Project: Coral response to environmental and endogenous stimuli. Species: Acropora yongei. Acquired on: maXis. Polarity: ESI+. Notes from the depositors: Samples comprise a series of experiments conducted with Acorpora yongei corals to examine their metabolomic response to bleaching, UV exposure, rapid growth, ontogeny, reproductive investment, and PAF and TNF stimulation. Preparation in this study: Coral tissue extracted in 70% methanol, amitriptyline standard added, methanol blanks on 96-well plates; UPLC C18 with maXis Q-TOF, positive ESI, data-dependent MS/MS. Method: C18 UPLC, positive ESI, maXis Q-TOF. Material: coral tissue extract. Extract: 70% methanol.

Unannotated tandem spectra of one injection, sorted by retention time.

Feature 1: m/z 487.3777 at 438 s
strong (>30%): 177.0942 213.1071 221.0382 271.0778 309.9181 367.1925 401.2633 426.2126 429.2955 439.1779

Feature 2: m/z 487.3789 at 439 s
strong (>30%): 367.1944 368.1919
medium (5-30%): 120.0580 185.0801 204.1450 353.2034 385.2005 387.1854 403.2920 429.2507

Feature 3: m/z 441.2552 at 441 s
strong (>30%): 123.1125 151.1445 172.1004 255.1231 284.1379 294.2227 331.1180 351.2120 362.8690 425.2186

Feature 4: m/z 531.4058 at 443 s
strong (>30%): 185.1366 197.0809 215.9869 223.1289 236.1494 349.1264 352.8848 354.2132 385.2759 505.7223

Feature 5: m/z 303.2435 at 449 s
strong (>30%): 91.0545 105.0693 107.0874 109.1008 119.0846 129.0696 133.1003 145.1008 147.1172 159.1167

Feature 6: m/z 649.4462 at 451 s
strong (>30%): 347.1953
medium (5-30%): 277.1962 311.2819 325.1586 337.2722 345.1659 348.1991 360.8584 591.2824 635.3369

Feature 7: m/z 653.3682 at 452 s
strong (>30%): 561.2747 575.3129 593.3281
medium (5-30%): 182.1104 246.1435 299.1721 364.1469 454.2641 480.2144 540.0708

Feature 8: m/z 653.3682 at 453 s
strong (>30%): 531.3402 561.2840 575.3114 577.3102 593.3157 594.3354 610.3608 635.3333 636.3405 636.6424

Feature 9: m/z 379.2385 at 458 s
strong (>30%): 179.1422 180.1455
medium (5-30%): 125.0233 135.0762 240.9018 282.2157 287.1618 288.9182 343.0953 377.2924

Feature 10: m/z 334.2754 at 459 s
strong (>30%): 135.0015 143.0899 147.0836 150.0161 156.0874 187.1539 220.1393 256.1124 317.2158 332.3257

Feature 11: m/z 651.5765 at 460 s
strong (>30%): 337.2715
medium (5-30%): 270.1411 293.1741 299.1656 333.2397 338.2682 365.2839 400.2906 593.3141 636.3228

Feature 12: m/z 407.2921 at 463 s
strong (>30%): 281.1715 295.1522
medium (5-30%): 119.0089 121.0979 177.1230 194.0888 208.9292 212.1026 296.1567 321.1481

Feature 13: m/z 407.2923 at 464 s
strong (>30%): 154.1614 179.1124 281.1748 295.1515 296.1508 380.2374
medium (5-30%): 127.1102 149.0596 279.1279 282.1652

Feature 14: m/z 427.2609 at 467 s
strong (>30%): 167.1038 171.0048 189.0157 315.1206 316.1245 367.1892 368.1945
medium (5-30%): 167.1342 383.1807 385.2208

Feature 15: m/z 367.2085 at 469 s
strong (>30%): 119.0828 153.0271 155.0856 159.1169 177.0334 191.0348 203.0412 219.0669 249.0810 323.1241

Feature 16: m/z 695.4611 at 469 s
strong (>30%): 367.1964
medium (5-30%): 151.0713 210.0473 352.2238 363.1424 366.3655 368.2000 369.1970 371.1896 385.2003

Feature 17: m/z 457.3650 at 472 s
strong (>30%): 107.9644 137.0561 137.0887 157.0290 245.2834 283.1497 291.2336 296.9022 343.1976 414.2800

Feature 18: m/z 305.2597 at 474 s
strong (>30%): 93.0698 105.0688 107.0839 117.0687 119.0851 121.0993 133.1005 147.1157 173.1305 203.1419

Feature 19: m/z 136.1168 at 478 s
strong (>30%): 106.0632 120.0812 121.0884
medium (5-30%): 91.0548 105.0539 117.0675 119.0699 122.0869 134.0978 136.1145

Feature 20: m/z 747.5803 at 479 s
strong (>30%): 385.2703
medium (5-30%): 163.0815 200.9509 385.3350 386.2798 387.2706 414.2635 521.3129 538.2841 547.8704

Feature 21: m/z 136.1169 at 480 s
strong (>30%): 91.0567 106.0628 120.0815 121.0881
medium (5-30%): 93.0540 93.0737 103.0523 110.0546 123.0927 134.0985

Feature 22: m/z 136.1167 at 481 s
strong (>30%): 120.0795 121.0881
medium (5-30%): 91.0518 104.0497 106.0658 107.0698 116.0595 118.0577 122.0911 134.0957

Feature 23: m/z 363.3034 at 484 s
strong (>30%): 123.0808 179.1438
medium (5-30%): 107.0853 124.0842 135.0823 137.0939 159.1161 180.1449 307.2256 308.2309

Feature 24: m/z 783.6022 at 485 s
strong (>30%): 403.2816
medium (5-30%): 277.1709 278.9098 365.1636 404.2876 405.2930 421.2609 423.1951 423.2361 780.4901

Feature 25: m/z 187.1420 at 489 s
strong (>30%): 116.9705 149.1183
medium (5-30%): 100.9298 121.0893 124.9878 131.0013 134.1064 140.9698 149.0720 170.0805

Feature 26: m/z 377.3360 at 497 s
strong (>30%): 157.1015 159.1132 179.1433
medium (5-30%): 105.0660 107.9621 123.0782 137.1397 147.1222 158.1042 295.1860

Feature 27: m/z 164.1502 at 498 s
strong (>30%): 134.0953 135.1028 149.1210
medium (5-30%): 106.0661 119.0743 120.0775 131.0743 136.1071 148.1144 151.0957

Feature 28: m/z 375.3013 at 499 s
strong (>30%): 91.0529 123.0807 147.1168 157.0994 179.1428
medium (5-30%): 121.1007 177.1261 180.1424 181.1481 225.1134

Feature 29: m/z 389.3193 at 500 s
strong (>30%): 123.0802 179.1445
medium (5-30%): 95.0887 109.1029 121.1027 124.0863 162.9953 177.1270 231.2070 315.2457

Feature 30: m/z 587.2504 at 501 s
strong (>30%): 217.1649 235.1241 261.2185 277.2536 511.2036 514.2304 527.2010 528.2095 528.2618 543.2422

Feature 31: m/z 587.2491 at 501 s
strong (>30%): 123.0817 213.9390 216.1365 226.8937 469.2072 483.2209 483.3264 529.1627 543.2339 544.2268

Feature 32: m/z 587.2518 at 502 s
strong (>30%): 128.9455 239.0917 301.2068 482.8308 500.1963 502.3841 511.2187 543.2300 543.4203 584.3969

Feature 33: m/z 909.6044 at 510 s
strong (>30%): 150.9806 219.0482 260.0770 294.9342 414.8870 452.8408 489.3645 552.8325 553.2600 619.8125

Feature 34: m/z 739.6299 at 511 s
strong (>30%): 381.2956 382.3008
medium (5-30%): 177.0966 226.9518 262.9218 331.1901 336.9372 383.2953 508.7877 582.1715

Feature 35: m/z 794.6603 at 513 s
strong (>30%): 381.2972 382.3036
medium (5-30%): 101.0939 184.0728 367.1890 383.3182 403.2594 423.3050 429.2340 572.8137

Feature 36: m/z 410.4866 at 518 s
strong (>30%): 97.0706 125.0947 143.9964 165.1646 186.2213 241.1926 348.1386 348.2166 351.2461 352.8630

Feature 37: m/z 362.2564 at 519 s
strong (>30%): 104.9643 107.9685 109.1027 121.1004 149.0230 150.0238 158.9652 203.1509 277.0578 328.1340

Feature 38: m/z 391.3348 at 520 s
strong (>30%): 123.0805 179.1406
medium (5-30%): 135.1125 163.1446 180.1480 194.1670 220.1893 254.1350 325.2338 359.2910

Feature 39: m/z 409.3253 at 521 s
strong (>30%): 189.0907
medium (5-30%): 65.9706 109.0990 134.9970 161.0935 203.1064 241.1550 251.1871 269.1588 283.1633

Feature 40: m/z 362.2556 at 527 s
strong (>30%): 99.0669 131.0854 134.9992 149.0208 158.9655 164.9366 226.9471 276.8849 277.1797 279.1745

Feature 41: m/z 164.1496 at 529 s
strong (>30%): 134.0963 135.1024
medium (5-30%): 106.0722 120.0229 120.0787 121.0855 136.1040 148.1106 149.1183 150.1192

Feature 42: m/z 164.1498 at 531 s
strong (>30%): 134.0950 135.1023
medium (5-30%): 104.0098 108.0778 119.0696 120.0794 121.0883 133.0729 136.1067 149.1188

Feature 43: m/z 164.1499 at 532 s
strong (>30%): 134.0942 135.1041
medium (5-30%): 79.9790 106.9023 108.0840 120.0815 121.0847 134.1541 148.1110 150.1226

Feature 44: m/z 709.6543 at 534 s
strong (>30%): 365.3010 367.3164 368.3209
medium (5-30%): 135.0407 336.9332 366.3042 369.3316
weak (<5%): 226.9948 280.9127 307.1346

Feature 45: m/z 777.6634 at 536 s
strong (>30%): 365.3007 366.3033 367.3163
medium (5-30%): 226.9486 362.2281 368.3188 369.3258
weak (<5%): 459.2791 583.8868 647.8481

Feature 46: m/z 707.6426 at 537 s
strong (>30%): 365.3060 367.3179
medium (5-30%): 162.9392 216.9330 226.9596 300.8933 366.3094 368.3192 369.3238 617.0520

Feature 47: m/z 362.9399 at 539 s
strong (>30%): 107.9645 109.1007 158.9647 226.9511 307.2127 361.2401
medium (5-30%): 138.1324 161.0144 195.0638 341.2444

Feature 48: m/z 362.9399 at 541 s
strong (>30%): 90.9807 158.9634 226.9539
medium (5-30%): 193.1530 317.1735 320.2895 361.2255 361.2520 361.2860 361.3239

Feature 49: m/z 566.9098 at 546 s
strong (>30%): 226.9516
medium (5-30%): 133.0985 158.9650 253.1436 285.0950 294.9369 364.3265 379.2569 505.2753 505.3066

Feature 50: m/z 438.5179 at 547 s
strong (>30%): 123.0574 123.1214 149.1353 166.9365 242.2785 242.9387 352.1267 377.1940 391.2762 421.2394

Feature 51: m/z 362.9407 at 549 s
strong (>30%): 123.0769 128.1128 158.9628 162.0482 196.0677 226.9520 233.9557 277.1396 361.2318 361.2578

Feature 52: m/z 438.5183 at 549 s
strong (>30%): 90.9786 99.0806 181.0779 214.2451 215.2559 239.1038 350.1529 353.2731 367.2182 379.1551

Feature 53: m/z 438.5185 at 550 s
strong (>30%): 107.9622 186.8847 193.0811 214.2565 215.2506 242.2752 363.1801 363.2066 371.1461 373.1540

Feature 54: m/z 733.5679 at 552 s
strong (>30%): 393.2963 394.3008
medium (5-30%): 200.9475 226.9510 243.9422 379.3132 395.3018 399.2106 411.2844 430.8400

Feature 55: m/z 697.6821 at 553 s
strong (>30%): 360.3216
medium (5-30%): 117.0892 197.0758 200.9530 361.3279 393.3186 412.8961 440.8861 592.8291 652.8446

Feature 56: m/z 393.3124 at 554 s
strong (>30%): 109.0654 149.0237 150.0283 158.9704 240.1462 281.1721 282.1805 304.1960 307.1884 365.1368

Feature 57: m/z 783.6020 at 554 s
strong (>30%): 393.2976 413.2657
medium (5-30%): 394.2999 414.2676
weak (<5%): 395.3005 415.2785

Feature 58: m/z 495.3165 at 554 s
strong (>30%): 158.9663 226.9527 261.1477 297.1391 341.2187 396.2964 413.1510 435.2754 441.2164 463.2175

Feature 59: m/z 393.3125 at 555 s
strong (>30%): 149.0226 281.1745
medium (5-30%): 121.0260 150.0287 151.0298 154.0037 167.0355 213.0143 373.2033 374.2395

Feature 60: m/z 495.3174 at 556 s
strong (>30%): 123.0486 163.0765 207.1129 225.2360 235.0965 390.3284 439.2535 463.7398 492.2888 493.2084

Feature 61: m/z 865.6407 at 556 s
strong (>30%): 393.3008 495.2989
medium (5-30%): 174.9346 226.9568 395.3062 410.2675 496.3177 533.3140 582.8745 719.9280

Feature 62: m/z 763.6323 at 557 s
strong (>30%): 393.2963
medium (5-30%): 158.9669 394.3029 395.3019
weak (<5%): 192.2171 200.9541 226.9503 336.9207 371.1779 420.8875

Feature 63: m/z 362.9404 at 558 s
strong (>30%): 158.9647
medium (5-30%): 104.9665 176.9756 196.0939 226.9558 250.0822 250.1546 303.1767 345.2971 361.2444

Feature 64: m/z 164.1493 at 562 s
strong (>30%): 134.0962 135.1039 136.1091
medium (5-30%): 52.9426 120.0785 146.0973 148.1148 149.1204 150.1211 158.1105

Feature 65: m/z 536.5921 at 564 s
strong (>30%): 142.1086 158.9676 184.8823 186.9990 219.1044 284.2924 285.8852 335.1865 392.8997 533.4328

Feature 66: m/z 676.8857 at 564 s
strong (>30%): 200.9528 336.9289
medium (5-30%): 226.9497 232.9164 283.1527 305.1750 393.2884 413.2594 466.8816 475.2656

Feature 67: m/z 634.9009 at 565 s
strong (>30%): 158.9668 226.9525
medium (5-30%): 137.1305 155.0351 249.1570 287.0237 294.9368 295.1111 356.7989 632.4218

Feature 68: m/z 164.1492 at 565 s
strong (>30%): 134.0949 135.1030
medium (5-30%): 106.0667 119.0741 120.0789 122.0920 136.1071 148.1110 149.1210 150.1290

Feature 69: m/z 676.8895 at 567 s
strong (>30%): 200.9532 336.9274
medium (5-30%): 133.0894 158.9643 233.0717 279.9274 393.2920 404.9211 432.9655 617.5715

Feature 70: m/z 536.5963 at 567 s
strong (>30%): 153.0864 158.9615 184.8906 200.9501 251.1624 262.9258 284.2954 335.1506 372.2134 466.7705

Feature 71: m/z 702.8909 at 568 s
strong (>30%): 226.9533 362.9264
medium (5-30%): 136.1118 151.1155 227.9503 284.8166 311.9398 332.9174 431.9047 657.8986

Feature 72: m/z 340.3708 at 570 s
strong (>30%): 88.0752 180.0676 201.2039 283.0457 301.2109 311.0579 323.2923 338.1811

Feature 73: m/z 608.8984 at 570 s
strong (>30%): 200.9509
medium (5-30%): 135.0041 226.9535 268.9523 277.1371 393.2984 404.9034 410.8680 446.8898 592.2567

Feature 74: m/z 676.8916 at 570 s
strong (>30%): 200.9521 201.9584 404.9161
medium (5-30%): 118.9701 158.9645 268.9399 305.1613 323.1062 333.1858 361.1201

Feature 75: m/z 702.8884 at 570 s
strong (>30%): 226.9516
medium (5-30%): 158.9653 294.8617 294.9430 362.8675 362.9314 478.7387 531.1511 603.4926 701.3119

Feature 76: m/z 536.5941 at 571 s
strong (>30%): 245.0776 266.9585 277.1802 285.3035 293.0908 328.0293 338.1115 421.3784 422.2817 533.4791

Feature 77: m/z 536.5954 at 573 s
strong (>30%): 128.9506 200.9561 225.0722 270.9115 275.1635 309.1241 325.1708 401.2884 521.5869 533.4069

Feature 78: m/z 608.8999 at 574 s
strong (>30%): 200.9531
medium (5-30%): 158.9626 184.8940 233.0816 249.1534 268.9305 336.9255 412.9095 462.3196 499.2964

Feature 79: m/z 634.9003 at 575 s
strong (>30%): 158.9619 226.9520
medium (5-30%): 266.1140 279.1587 294.9464 362.9249 430.9252 542.8561 584.8557 599.4957

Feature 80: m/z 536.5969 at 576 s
strong (>30%): 203.1028 210.0850 264.1276 275.1267 281.2007 318.7996 366.8917 418.3203 425.2727 467.2521

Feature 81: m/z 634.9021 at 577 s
strong (>30%): 226.9521
medium (5-30%): 90.9772 158.9614 193.0817 196.0687 209.8863 481.3079 482.2471 568.7209 573.2672

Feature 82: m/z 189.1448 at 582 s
strong (>30%): 134.0955 135.0987 149.1202
medium (5-30%): 106.9060 122.1009 158.0954 160.1121 171.0811 174.1245 189.1441

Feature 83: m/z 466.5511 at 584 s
strong (>30%): 107.9666 129.9921 158.9707 184.8934 221.0741 279.1289 337.1868 353.1886 388.8557 413.8430

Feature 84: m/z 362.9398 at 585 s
strong (>30%): 158.9635 161.0168 217.1647 230.0610 232.0623 250.0534 279.0888 288.3168 307.2404 346.2363

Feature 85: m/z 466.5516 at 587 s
strong (>30%): 107.9666 123.0400 149.0992 158.9655 232.0826 237.1090 323.1105 335.0928 399.2078 447.2864

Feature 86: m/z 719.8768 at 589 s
strong (>30%): 226.9502
medium (5-30%): 200.9537 216.9390 310.9292 379.9144 388.8554 393.2968 499.0324 504.4531 673.5492

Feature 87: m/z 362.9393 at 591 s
strong (>30%): 90.9771 145.0181 148.0608 158.9670 197.8562 230.0646 240.0545 249.1544 321.1315 361.1320

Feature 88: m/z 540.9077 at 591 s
strong (>30%): 200.9511
medium (5-30%): 129.9922 135.0043 197.9765 226.9511 232.9048 294.9442 386.1956 423.1949 537.5782

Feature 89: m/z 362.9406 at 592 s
strong (>30%): 158.9634 226.9470
medium (5-30%): 184.8933 193.0858 227.9501 231.0646 232.0609 262.9451 263.1194 282.8717

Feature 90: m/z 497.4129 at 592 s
strong (>30%): 158.9647 226.9501
medium (5-30%): 90.9770 137.0957 294.9391 296.0969 393.2986 494.3751 495.2483 495.3232

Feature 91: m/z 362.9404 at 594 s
strong (>30%): 158.9630 226.9539
medium (5-30%): 150.1306 161.1754 193.0780 208.1790 242.0549 249.1093 305.1778 361.1720

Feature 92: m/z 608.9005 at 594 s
strong (>30%): 200.9515 336.9264
medium (5-30%): 158.9632 201.9492 226.9505 320.8734 337.9272 472.9029 495.8392 569.3875

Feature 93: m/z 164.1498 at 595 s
strong (>30%): 134.0949 135.1034
medium (5-30%): 107.0724 119.0718 120.0785 121.0860 133.0775 136.1078 148.1106 149.1191

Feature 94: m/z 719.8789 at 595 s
strong (>30%): 158.9672 226.9504 243.9379 379.9091
medium (5-30%): 200.9512 294.9225 310.9296 378.9066 516.9134 692.7458

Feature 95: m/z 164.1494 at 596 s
strong (>30%): 134.0957 135.1032 148.1124
medium (5-30%): 120.0809 121.0881 132.0794 136.1059 146.0966 149.1168 162.1313

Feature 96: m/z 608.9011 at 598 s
strong (>30%): 200.9520
medium (5-30%): 134.9971 158.9626 203.0685 226.9533 268.9424 294.9437 370.9048 473.2980 556.8600

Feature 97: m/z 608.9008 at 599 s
strong (>30%): 200.9515 226.9493
medium (5-30%): 132.9898 134.0278 134.9995 158.9627 188.9091 199.9498 336.9284 576.3773

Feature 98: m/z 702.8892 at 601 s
strong (>30%): 158.9612 226.9512
medium (5-30%): 129.9840 216.9204 294.9398 302.9016 362.9253 364.9377 420.9104 700.3830

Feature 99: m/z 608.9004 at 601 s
strong (>30%): 200.9514 226.9497 336.9222
medium (5-30%): 253.8719 261.0374 268.9549 435.1367 554.1852 557.8408 606.3939

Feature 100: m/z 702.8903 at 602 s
strong (>30%): 226.9496 362.9224
medium (5-30%): 158.9653 251.1621 294.9430 295.9562 391.8984 428.8627 433.3668 498.8362

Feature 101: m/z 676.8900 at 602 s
strong (>30%): 200.9513 336.9232
medium (5-30%): 158.9599 206.1372 249.1548 268.8575 270.9812 294.9403 362.9277 545.4321

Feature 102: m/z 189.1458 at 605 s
strong (>30%): 134.0959 149.1186
medium (5-30%): 100.9597 105.0702 117.0674 135.0978 136.1020 146.1006 148.1113 174.1277

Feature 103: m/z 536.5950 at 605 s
strong (>30%): 128.9479 129.9872 151.1176 221.1091 226.9623 264.1207 267.0786 399.2047 479.2173 533.4005

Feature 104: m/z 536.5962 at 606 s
strong (>30%): 265.9570 278.1475 282.1347 298.9035 332.1863 347.1687 394.2922 473.4147 509.2134 517.2974

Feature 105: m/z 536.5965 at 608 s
strong (>30%): 129.9851 158.9641 209.0763 265.9578 284.2958 294.1444 333.0911 444.8052 471.7991 534.5043

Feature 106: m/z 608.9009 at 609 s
strong (>30%): 200.9522
medium (5-30%): 201.9559 223.0938 226.9495 270.8654 270.9809 300.9972 336.9304 391.1431 540.8784

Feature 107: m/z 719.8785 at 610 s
strong (>30%): 135.0020 226.9526 243.9412
medium (5-30%): 294.9369 311.9345 332.8994 378.9094 437.1750 447.9120 515.7668

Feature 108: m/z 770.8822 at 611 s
strong (>30%): 226.9518 362.9301
medium (5-30%): 158.9650 227.9628 235.1398 294.9398 498.9024 556.8902 567.7444 573.8351

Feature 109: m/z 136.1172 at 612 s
strong (>30%): 120.0808 121.0886
medium (5-30%): 106.0642 122.0917 134.0965
weak (<5%): 91.0531 94.0640 105.0564 107.0734 118.0661

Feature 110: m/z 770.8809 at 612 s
strong (>30%): 226.9521 362.9278 430.9091
medium (5-30%): 176.7933 227.9631 339.0433 431.9133 447.3927 570.7889 630.7795

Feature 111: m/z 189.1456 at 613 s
strong (>30%): 134.0949 149.1194
medium (5-30%): 100.9596 118.9680 135.0992 148.1126 150.1240 159.0907 173.1128 174.1133

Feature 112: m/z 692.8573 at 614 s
strong (>30%): 200.9525 216.9254 226.9504 284.9131 336.9255
medium (5-30%): 242.9382 282.8944 294.9460 490.8930 558.5696

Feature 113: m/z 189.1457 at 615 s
strong (>30%): 134.0958 135.0972 149.1208
medium (5-30%): 107.0645 110.1047 117.9606 119.0720 160.0981 173.1064 174.1165

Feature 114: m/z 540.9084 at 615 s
strong (>30%): 200.9519
medium (5-30%): 129.9896 165.0902 183.1086 195.0940 226.9534 243.9385 254.1419 282.3261 538.5888

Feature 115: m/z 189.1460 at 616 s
strong (>30%): 134.0971 149.1198
medium (5-30%): 93.0832 94.0748 122.1038 135.1021 136.1053 150.1198 172.1144 174.1093

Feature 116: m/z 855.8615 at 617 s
strong (>30%): 226.9530 243.9448 447.9089
medium (5-30%): 107.9730 311.9302 362.9300 420.8900 430.9119 444.8434 551.9235

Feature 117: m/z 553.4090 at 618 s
strong (>30%): 313.1780
medium (5-30%): 212.0945 214.0088 269.1155 289.1418 293.1284 314.1820 315.1817 321.1882 550.6295

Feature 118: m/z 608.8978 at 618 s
strong (>30%): 200.9536
medium (5-30%): 158.9650 163.9850 201.9526 226.9479 227.9531 268.9393 269.0666 336.9214 589.4125
